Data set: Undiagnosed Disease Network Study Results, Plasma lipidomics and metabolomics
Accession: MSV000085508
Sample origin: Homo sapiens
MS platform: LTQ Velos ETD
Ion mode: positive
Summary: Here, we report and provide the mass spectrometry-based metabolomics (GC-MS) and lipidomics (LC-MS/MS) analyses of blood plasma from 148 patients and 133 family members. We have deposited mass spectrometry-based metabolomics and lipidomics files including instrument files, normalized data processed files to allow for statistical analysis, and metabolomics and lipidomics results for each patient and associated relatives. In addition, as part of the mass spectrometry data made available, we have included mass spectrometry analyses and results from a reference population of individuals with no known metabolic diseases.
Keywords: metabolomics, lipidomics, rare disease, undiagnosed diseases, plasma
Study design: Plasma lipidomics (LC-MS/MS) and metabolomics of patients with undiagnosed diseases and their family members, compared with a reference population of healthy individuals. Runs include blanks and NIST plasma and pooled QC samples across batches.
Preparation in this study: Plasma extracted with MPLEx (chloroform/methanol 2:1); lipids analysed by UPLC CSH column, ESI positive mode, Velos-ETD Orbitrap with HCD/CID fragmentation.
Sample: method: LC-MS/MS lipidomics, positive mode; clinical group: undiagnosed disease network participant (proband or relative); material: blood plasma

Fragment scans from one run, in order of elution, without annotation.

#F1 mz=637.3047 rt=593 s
mz Height
581.2559 100
525.1885 4
619.5631 2
393.0604 2

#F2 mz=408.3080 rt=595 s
mz Height
250.1780 100
334.2707 58
266.1725 55
267.1765 35
248.1619 24
137.0185 19
249.1651 17
408.3062 15
164.1046 14
221.1744 13

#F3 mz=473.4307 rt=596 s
mz Height
244.0906 100
173.1139 44
228.2171 26
209.1476 24
286.2435 23
226.1967 17
163.1407 16
198.1485 13
417.2914 10
314.3818 9

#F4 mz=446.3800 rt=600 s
mz Height
428.3897 100
429.3922 59
430.1436 56
386.3520 41
360.8598 27
364.0266 23
388.1812 22
312.3235 20
414.4009 17
410.2885 12

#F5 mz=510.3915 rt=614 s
mz Height
449.2561 100
492.4519 39
104.1403 36
167.9866 31
493.3694 30
184.0401 13
450.3438 13
451.3709 12
425.0286 7
423.4220 7

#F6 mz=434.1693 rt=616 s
mz Height
385.0536 100
237.0632 28
417.1336 22
416.5123 19
415.4447 8

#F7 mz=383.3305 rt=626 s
mz Height
383.3326 100
365.3078 73
247.3120 18
323.3714 14
157.1848 13
253.2738 9
366.3933 8
175.1770 8
109.0600 7
281.2310 6

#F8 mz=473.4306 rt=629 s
mz Height
244.0261 100
286.2036 87
228.1363 80
198.0847 42
173.0668 32
314.2511 28
163.0725 26
417.1520 20
227.0678 18
193.0874 17

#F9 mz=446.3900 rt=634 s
mz Height
429.1970 100
428.2493 96
430.1122 51
360.9459 45
386.3501 38
387.3442 28
365.0982 22
364.0262 21
437.3067 21
414.2101 19

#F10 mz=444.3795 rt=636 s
mz Height
427.2887 100
362.9312 62
426.3307 43
311.3481 29
393.2483 23
359.1143 23
360.0254 23
386.2650 22
412.4472 19
185.1857 17

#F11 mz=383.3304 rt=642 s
mz Height
365.3466 100
323.1381 21
247.0962 20
366.3025 12
324.1743 11
301.1530 10
163.1194 9
347.2777 9
107.1159 9
341.3662 8

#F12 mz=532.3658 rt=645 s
mz Height
515.5132 100
514.5311 70
473.4756 47
496.6571 30
450.9952 26
472.2714 16
474.3723 14
524.8856 13
495.3126 13
513.6197 12

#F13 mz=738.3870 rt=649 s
mz Height
548.1757 100
653.3990 63
721.4839 49
680.4122 47
439.3660 45
720.3118 40
520.3026 25
577.5281 24
679.4965 22
591.4148 22

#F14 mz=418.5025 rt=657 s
mz Height
376.4557 100
377.4591 23
394.4714 2
360.4451 2
98.9754 2

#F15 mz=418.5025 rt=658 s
mz Height
376.4035 100
401.4582 26
400.2898 13
418.5017 10
383.1917 9
360.4433 5
414.2883 3
402.4131 2
331.2511 2
365.4282 2

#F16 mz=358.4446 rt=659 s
mz Height
304.9609 100

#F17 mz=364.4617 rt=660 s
mz Height
347.3205 100
346.3140 79
290.3362 27
336.3776 25
221.0921 19
320.1249 18
308.2859 18
163.1061 16
259.2807 16
297.2004 15

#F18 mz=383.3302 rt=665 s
mz Height
323.2264 100
365.3684 35
324.2956 19
341.1864 17
247.2766 5
366.3619 5
163.2143 4
239.2549 4
325.2176 3
285.3007 3

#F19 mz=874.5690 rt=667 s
mz Height
789.4266 100
792.4643 99
590.3558 90
857.6794 83
815.4865 73
814.4151 65
793.4170 65
601.5478 61
816.4440 57
856.4406 50

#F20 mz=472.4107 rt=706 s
mz Height
454.3949 100
414.1367 99
415.1211 74
455.2937 70
453.5409 70
387.8590 56
386.8684 54
357.1790 52
417.1153 51
412.2282 45

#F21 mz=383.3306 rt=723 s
mz Height
365.2824 100
247.2932 20
323.2034 13
366.3541 10
271.0281 9
157.1018 9
325.0513 9
301.0884 8
253.2327 8
213.0636 8

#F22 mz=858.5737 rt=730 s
mz Height
777.4407 100
776.3713 92
773.3969 80
798.3989 76
800.5484 65
840.5188 39
507.3918 35
755.3521 27
814.2785 24
335.2904 24

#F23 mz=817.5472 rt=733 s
mz Height
632.3276 100
576.2235 83
688.4018 20
631.6476 16
219.2172 10
687.7338 5
735.4236 3
732.4736 2
759.5197 2

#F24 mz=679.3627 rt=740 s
mz Height
597.2889 100
621.5460 83
660.6129 64
620.5474 42
619.2480 39
598.1050 37
594.3075 34
662.7309 26
623.3101 25
188.0713 24

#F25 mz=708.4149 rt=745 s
mz Height
621.3110 100
626.4205 38
509.1861 31
623.3969 24
128.9535 21
625.4153 8
549.3897 7
133.0863 6
215.1410 6
354.8054 5

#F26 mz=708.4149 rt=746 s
mz Height
621.3270 100
626.4331 19
691.4579 16
708.4189 16
623.3649 16
650.3298 9
690.4736 6
627.3620 5
648.3150 5
649.2709 3

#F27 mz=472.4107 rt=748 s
mz Height
454.3159 100
455.3575 81
387.1683 75
391.0874 45
417.1692 41
414.3265 41
415.2721 32
413.1756 26
412.2018 26
437.2451 20

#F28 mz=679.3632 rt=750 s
mz Height
621.4491 100
619.4868 82
661.5035 54
597.2328 45
662.5291 44
594.0507 38
594.8913 24
635.0773 23
623.4714 20
635.9702 19

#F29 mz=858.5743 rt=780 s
mz Height
773.4434 100
800.7180 58
776.6975 53
840.5690 49
798.6168 47
777.4738 39
799.5131 31
741.5522 30
796.0343 25
774.1661 21

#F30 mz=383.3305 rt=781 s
mz Height
365.2689 100
323.0717 20
156.9904 14
163.0797 14
366.2285 14
271.1643 12
325.2929 9
339.1262 9
301.1193 8
253.1346 8
